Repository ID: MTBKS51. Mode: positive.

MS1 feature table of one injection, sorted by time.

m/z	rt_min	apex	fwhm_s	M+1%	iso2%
568.470	17.73	1.0e2	5	-	-
661.633	17.73	9.1e1	5	-	-
380.325	17.73	8.9e1	16	-	-
555.563	17.73	8.1e1	8	-	-
371.280	17.73	7.9e1	4	-	-
716.695	17.73	7.9e1	4	-	-
598.612	17.73	7.3e1	4	-	-
539.414	17.73	7.1e1	4	-	-
527.538	17.73	6.5e1	8	-	-
784.635	17.73	5.4e1	5	-	-
396.333	17.74	1.7e2	8	-	-
612.534	17.74	1.7e2	6	-	-
597.494	17.74	1.5e2	10	-	-
453.409	17.74	1.4e2	34	-	-
407.334	17.74	1.3e2	7	-	-
500.409	17.74	1.2e2	5	-	-
541.438	17.74	1.2e2	6	-	-
792.634	17.74	6.6e1	3	-	-
760.573	17.74	6.4e1	4	-	-
215.128	17.74	5.5e1	6	-	-
816.645	17.74	5.0e1	6	-	-
633.596	17.75	1.7e2	5	-	-
467.426	17.75	1.4e2	3	-	-
447.354	17.75	1.3e2	5	-	-
627.538	17.75	1.3e2	3	-	-
431.330	17.75	1.2e2	12	-	-
422.362	17.75	1.1e2	4	-	-
474.397	17.75	1.1e2	9	-	-
415.297	17.75	9.5e1	4	-	-
653.536	17.75	8.9e1	4	-	-
672.524	17.75	8.5e1	5	-	-
444.339	17.75	6.7e1	6	-	-
805.600	17.75	5.7e1	3	-	-
587.505	17.76	1.7e2	7	-	-
475.392	17.76	1.7e2	16	-	-
515.425	17.76	1.6e2	5	-	-
557.467	17.76	1.6e2	9	-	-
598.522	17.76	1.5e2	5	-	-
629.547	17.76	1.4e2	16	-	-
668.587	17.76	1.4e2	14	-	-
397.345	17.76	1.3e2	10	-	-
501.410	17.76	1.3e2	9	-	-
313.234	17.76	9.7e1	5	-	-
697.591	17.76	9.1e1	6	-	-
486.390	17.76	8.9e1	7	-	-
394.337	17.76	8.9e1	8	-	-
680.691	17.76	7.9e1	5	-	-
336.299	17.76	5.0e1	6	-	-
352.303	17.76	4.9e1	6	-	-
491.423	17.77	1.7e2	29	-	-
487.383	17.77	1.7e2	8	-	-
527.431	17.77	1.6e2	7	-	-
449.378	17.77	1.4e2	37	-	-
433.347	17.77	1.3e2	18	-	-
685.585	17.77	1.3e2	12	-	-
649.633	17.77	1.2e2	10	-	-
408.351	17.77	1.2e2	8	-	-
692.686	17.77	1.1e2	3	-	-
448.379	17.77	1.1e2	5	-	-
434.370	17.77	9.7e1	5	-	-
689.520	17.77	9.7e1	8	-	-
675.646	17.77	9.7e1	7	-	-
737.581	17.77	9.5e1	4	-	-
541.547	17.77	7.8e1	5	-	-
456.442	17.77	7.6e1	3	-	-
639.649	17.77	7.5e1	4	-	-
354.291	17.77	7.5e1	9	-	-
689.663	17.77	7.4e1	5	-	-
906.720	17.77	7.1e1	5	-	-
684.194	17.77	6.3e1	8	-	-
732.725	17.77	5.6e1	4	-	-
503.419	17.77	1.7e2	9	-	-
485.383	17.77	1.6e2	25	-	-
559.481	17.77	1.6e2	34	-	-
421.347	17.77	1.6e2	21	-	-
473.369	17.77	1.5e2	4	-	-
461.377	17.77	1.5e2	41	-	-
652.657	17.77	1.3e2	9	-	-
459.350	17.77	1.3e2	7	-	-
423.357	17.77	1.2e2	28	-	-
411.360	17.77	1.2e2	18	-	-
704.691	17.77	1.1e2	15	-	-
706.680	17.77	9.8e1	4	-	-
391.293	17.77	9.7e1	3	-	-
639.528	17.77	9.5e1	6	-	-
675.511	17.77	9.1e1	3	-	-
745.594	17.77	8.9e1	6	-	-
322.294	17.77	7.7e1	9	-	-
367.313	17.77	5.6e1	8	-	-
599.511	17.78	1.5e2	4	-	-
543.445	17.78	1.5e2	3	-	-
513.417	17.78	1.4e2	5	-	-
409.350	17.78	1.3e2	33	-	-
703.540	17.78	1.2e2	7	-	-
553.442	17.78	7.4e1	3	-	-
610.173	17.78	7.2e1	4	-	-
413.276	17.78	4.6e1	4	-	-
366.319	17.79	1.6e2	11	-	-
484.821	17.80	1.4e2	2	-	-
680.592	17.80	7.0e1	3	-	-
113.020	17.81	1.6e2	2	-	-
687.618	17.81	1.3e2	3	-	-
659.615	17.81	1.1e2	3	-	-
508.821	17.81	9.1e1	3	-	-
314.894	17.82	1.1e2	3	-	-
339.883	17.82	1.1e2	2	-	-
275.885	17.82	9.5e1	3	-	-
418.784	17.82	8.2e1	2	-	-
458.813	17.82	6.5e1	3	-	-
332.869	17.83	1.3e2	3	-	-
195.997	17.83	6.5e1	4	-	-
137.970	17.83	7.5e1	4	-	-
170.970	17.83	7.3e1	3	-	-
158.008	17.84	1.5e2	12	-	-
169.981	17.84	1.1e2	14	-	-
148.940	17.84	6.0e1	3	-	-
189.965	17.84	4.2e1	2	-	-
199.986	17.85	1.2e2	3	-	-
289.858	17.85	1.2e2	4	-	-
270.889	17.85	1.1e2	8	-	-
156.972	17.85	9.2e1	3	-	-
407.783	17.85	3.8e1	3	-	-
241.887	17.86	1.2e2	8	-	-
130.011	17.86	9.9e1	9	-	-
282.908	17.86	4.5e1	5	-	-
277.864	17.87	1.3e2	8	-	-
184.986	17.87	1.1e2	14	-	-
163.996	17.87	5.8e1	9	-	-
165.988	17.87	5.7e1	4	-	-
152.958	17.87	5.4e1	6	-	-
153.956	17.88	1.6e2	8	-	-
307.880	17.88	4.2e1	6	-	-
190.984	17.88	8.2e1	6	-	-
201.001	17.88	6.9e1	8	-	-
105.964	17.89	5.4e1	8	-	-
480.706	17.89	5.2e1	2	-	-
109.023	17.89	4.5e1	11	-	-
408.782	17.90	1.2e2	5	-	-
156.976	17.90	8.7e1	13	-	-
110.523	17.90	8.4e1	13	-	-
247.946	17.90	6.5e1	10	-	-
147.972	17.91	1.3e2	13	-	-
275.889	17.91	1.0e2	13	-	-
305.885	17.91	6.1e1	4	-	-
112.962	17.91	5.7e1	8	-	-
155.997	17.91	5.6e1	5	-	-
449.799	17.91	4.7e1	7	-	-
165.991	17.91	4.6e1	5	-	-
139.994	17.91	4.3e1	4	-	-
246.940	17.91	4.0e1	7	-	-
297.881	17.92	1.5e2	6	33	-
254.861	17.92	7.5e1	9	-	-
123.959	17.92	4.9e1	6	-	-
408.785	17.93	1.4e2	14	-	-
304.892	17.93	1.2e2	9	-	-
171.996	17.93	1.1e2	15	-	-
453.774	17.93	7.5e1	6	-	-
263.868	17.93	7.3e1	14	-	-
102.016	17.93	6.1e1	20	-	-
140.961	17.93	5.8e1	22	-	-
199.991	17.93	5.4e1	8	-	-
301.890	17.93	5.3e1	7	-	-
153.003	17.93	5.3e1	17	-	-
117.940	17.93	4.2e1	15	-	-
306.877	17.93	4.0e1	4	-	-
363.789	17.95	1.6e2	15	-	-
318.795	17.95	6.2e1	5	-	-
126.966	17.95	5.2e1	10	-	-
165.987	17.95	4.5e1	12	-	-
262.867	17.95	4.3e1	7	-	-
131.974	17.96	4.2e1	10	-	-
142.966	17.97	1.6e2	19	-	-
183.991	17.97	7.8e1	5	-	-
276.896	17.97	6.9e1	18	-	-
494.809	17.97	4.4e1	5	-	-
146.978	17.98	5.2e1	4	-	-
270.886	17.98	4.8e1	7	-	-
406.786	17.98	4.4e1	4	-	-
114.969	17.99	1.3e2	20	-	-
276.901	17.99	6.5e1	12	-	-
259.892	17.99	1.2e2	15	-	-
480.712	17.99	7.7e1	6	52	-
155.995	17.99	5.3e1	8	-	-
180.994	17.99	5.3e1	10	-	-
285.892	18.00	8.1e1	7	-	-
288.892	18.00	7.4e1	11	-	-
256.880	18.01	7.7e1	4	-	-
361.799	18.01	3.9e1	11	-	-
480.720	18.02	7.0e1	7	-	-
158.006	18.03	8.2e1	24	-	-
244.871	18.03	5.1e1	12	-	-
294.867	18.03	3.8e1	3	-	-
126.970	18.04	4.6e1	4	-	-
180.995	18.04	4.2e1	5	-	-
299.893	18.05	9.0e1	5	-	-
112.965	18.05	5.7e1	6	-	-
155.989	18.08	4.9e1	5	-	-
111.977	18.09	1.4e2	3	-	-
256.895	18.09	3.9e1	3	-	-
112.960	18.10	4.0e1	10	-	-
263.866	18.12	4.4e1	5	-	-
115.971	18.16	5.0e1	5	-	-
263.872	18.16	4.1e1	4	-	-
111.972	18.21	6.6e1	9	-	-
258.887	18.28	9.3e1	13	-	-
363.788	18.29	3.9e1	3	-	-
145.933	18.32	4.7e1	30	-	-
158.006	18.43	5.0e1	21	-	-
186.964	18.51	4.3e1	8	-	-
107.954	18.60	4.4e1	11	-	-
145.938	18.61	4.8e1	4	-	-
186.961	18.62	5.0e1	11	-	-
142.964	18.80	4.1e1	14	-	-
145.939	18.82	5.1e1	5	-	-
146.941	18.84	5.8e1	44	-	-
145.933	18.98	5.5e1	18	-	-
117.938	19.15	6.7e1	41	-	-
145.932	19.20	5.6e1	18	-	-
